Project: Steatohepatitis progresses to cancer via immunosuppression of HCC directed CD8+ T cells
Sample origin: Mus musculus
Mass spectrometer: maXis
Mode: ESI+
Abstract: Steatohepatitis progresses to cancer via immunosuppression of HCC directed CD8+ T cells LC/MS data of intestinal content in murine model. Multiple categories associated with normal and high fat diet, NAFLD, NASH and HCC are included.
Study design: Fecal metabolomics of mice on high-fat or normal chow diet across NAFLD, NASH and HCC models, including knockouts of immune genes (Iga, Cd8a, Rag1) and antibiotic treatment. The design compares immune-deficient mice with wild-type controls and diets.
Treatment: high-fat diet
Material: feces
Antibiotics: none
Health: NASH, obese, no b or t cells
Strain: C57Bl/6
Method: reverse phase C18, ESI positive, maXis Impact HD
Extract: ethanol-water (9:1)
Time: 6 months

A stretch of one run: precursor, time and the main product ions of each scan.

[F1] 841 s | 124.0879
strong (>30%): 124.0877
medium (5-30%): 123.0944 124.0400
weak (<5%): 123.0544 123.9579

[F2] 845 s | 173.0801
strong (>30%): 173.0819
medium (5-30%): 130.0630 157.1041

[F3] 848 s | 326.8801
strong (>30%): 90.9757 158.9664
medium (5-30%): 122.1067 140.0015 197.0833 215.8908 220.8752 251.9007 256.8904 257.9012 258.8943 261.9408 265.8871 325.2709

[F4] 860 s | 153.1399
strong (>30%): 153.1397
weak (<5%): 95.0593

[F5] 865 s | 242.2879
strong (>30%): 242.2866
medium (5-30%): 107.9690 132.9861 172.0909 172.9782 175.0375 175.9580 176.0625 184.8865 184.9778 203.0013 229.0597
weak (<5%): 106.9494

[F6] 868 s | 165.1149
strong (>30%): 124.0876 165.1137
medium (5-30%): 80.9453 106.9059 107.0619 123.0876 125.0685 148.0865 149.0897

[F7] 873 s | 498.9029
strong (>30%): 226.9551
medium (5-30%): 90.9774 101.0726 126.0269 158.9659 169.9875 176.0614 184.8886 227.9494 298.9716 362.9323 364.8634 385.2337 456.8428

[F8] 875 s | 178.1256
strong (>30%): 178.1245
weak (<5%): 119.0498 137.1103 138.0848 150.1287 155.9695 161.1127

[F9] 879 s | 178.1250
strong (>30%): 178.1256
medium (5-30%): 91.0538 119.0523
weak (<5%): 120.0542 120.8953 136.0863 137.0885

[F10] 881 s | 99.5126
strong (>30%): 88.0035 97.0101 98.0063
medium (5-30%): 79.9987 89.0008

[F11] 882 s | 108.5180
strong (>30%): 87.0047 96.0093 97.0094 98.0145
medium (5-30%): 77.9960 88.0053 89.9057 100.1079 106.0168
weak (<5%): 101.0258

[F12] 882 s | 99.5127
strong (>30%): 87.0043 88.0041 97.0100
medium (5-30%): 96.0104 96.9191 98.0068
weak (<5%): 78.9270

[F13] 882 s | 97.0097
strong (>30%): 85.0081 87.0043 88.0077 95.0104
medium (5-30%): 90.9458

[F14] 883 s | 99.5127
strong (>30%): 87.0046 88.0045 96.0089 97.0097
medium (5-30%): 86.9073 88.9734 89.0026 90.9484 97.0742 98.0074
weak (<5%): 78.0357 88.9912

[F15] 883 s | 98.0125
strong (>30%): 87.0035 88.0048 96.0094
medium (5-30%): 79.0000 79.1115 95.0111 98.0130

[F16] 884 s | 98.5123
strong (>30%): 87.0035 96.0095 97.0101
medium (5-30%): 79.0176 88.0039 95.0131
weak (<5%): 74.9376 92.9468

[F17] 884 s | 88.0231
strong (>30%): 77.9997 79.0163 86.0054

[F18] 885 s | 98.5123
strong (>30%): 87.0041 96.0111 97.0093
medium (5-30%): 77.9833 88.0036 88.9990 89.0944 95.0128
weak (<5%): 90.9503 92.9489

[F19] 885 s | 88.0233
strong (>30%): 75.0490 86.0034

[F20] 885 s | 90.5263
strong (>30%): 87.0044 88.0043 88.0236
medium (5-30%): 89.0004
weak (<5%): 79.0151 81.9556 86.0181 86.9582 86.9833 87.0759

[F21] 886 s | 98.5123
strong (>30%): 87.0031 96.0089 97.0098
medium (5-30%): 78.0044 78.9996 86.0059 88.0044 88.0256 95.0122

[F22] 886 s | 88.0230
strong (>30%): 86.0032

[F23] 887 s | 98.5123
strong (>30%): 87.0041 96.0088 97.0093
medium (5-30%): 86.0053 88.0033 89.0013 89.9633 95.0120
weak (<5%): 88.0219

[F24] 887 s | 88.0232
strong (>30%): 77.9826

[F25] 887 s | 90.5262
strong (>30%): 87.0044 88.0221
medium (5-30%): 79.0191 88.0049

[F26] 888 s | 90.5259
strong (>30%): 87.0043
medium (5-30%): 79.0172 88.0038 88.0230
weak (<5%): 77.9977

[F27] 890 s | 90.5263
strong (>30%): 87.0040
weak (<5%): 88.0055 88.0242

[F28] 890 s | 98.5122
strong (>30%): 87.0043 96.0091
medium (5-30%): 86.0063 88.0044 90.9505 95.0107
weak (<5%): 77.9991 82.9942 87.1072 96.9957 97.0109

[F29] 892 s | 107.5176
strong (>30%): 86.0061 93.0210 95.0133 105.0289
medium (5-30%): 76.9983 77.9996 84.0149 96.0045 97.0089 104.0133

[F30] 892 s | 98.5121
strong (>30%): 87.0038 96.0090
medium (5-30%): 77.9984 86.0069 90.9476 95.0099 97.0099
weak (<5%): 88.0094 90.0070

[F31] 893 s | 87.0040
strong (>30%): 84.0138

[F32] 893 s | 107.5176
strong (>30%): 84.0131 93.0212 95.0117 104.0186
medium (5-30%): 85.9815 86.0016 87.0031 88.9532 94.8839 98.0138 99.0100

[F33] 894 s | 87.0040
strong (>30%): 75.0094 76.9985 82.9800 84.0181

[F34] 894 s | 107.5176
strong (>30%): 84.0155 86.0056 93.0194 95.0109
medium (5-30%): 74.9735 74.9934 77.0063 87.0024 88.9193 96.0102 97.9515 98.0133 104.0263 105.0250

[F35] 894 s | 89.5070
strong (>30%): 87.0039
medium (5-30%): 77.9989
weak (<5%): 86.0052

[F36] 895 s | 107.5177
strong (>30%): 86.0066 93.0194 95.0120
medium (5-30%): 77.0061 84.0133 87.0029 88.9529 97.9533 98.0081 101.0129 102.0277 102.0600 104.0213 105.0122

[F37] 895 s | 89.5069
strong (>30%): 87.0038
medium (5-30%): 77.9983 86.0064

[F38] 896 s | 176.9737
strong (>30%): 119.0524 131.0027 149.0129 167.0260 176.9713
medium (5-30%): 104.0539 114.9717 125.9651 128.9521 130.0733 132.0065 157.9809 162.9300 164.9861

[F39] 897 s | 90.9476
strong (>30%): 87.0044
medium (5-30%): 90.9468
weak (<5%): 77.9995 88.0226

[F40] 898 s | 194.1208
strong (>30%): 148.9895 150.9736 164.9856 173.9839
medium (5-30%): 107.0477 116.9617 134.9726 135.0418 145.9648 146.9798 155.9710 170.9739 190.9871 194.1180

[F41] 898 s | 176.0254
strong (>30%): 84.9612 149.0117 167.0255
medium (5-30%): 108.9575 114.9713 118.9454 128.9487 132.9598 133.9284 133.9732 146.9601 153.9359 155.9808 159.9694

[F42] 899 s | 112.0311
strong (>30%): 87.0043 96.0098
medium (5-30%): 88.0044 90.9478 97.0106 99.0143 99.9480
weak (<5%): 78.0001 98.0063 100.9440 105.0153

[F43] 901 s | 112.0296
strong (>30%): 87.0045 96.0096
medium (5-30%): 77.9975 88.0038 90.9476 97.0103 99.0116 99.9480 100.9441 106.0159 107.0155
weak (<5%): 105.0154 109.9440
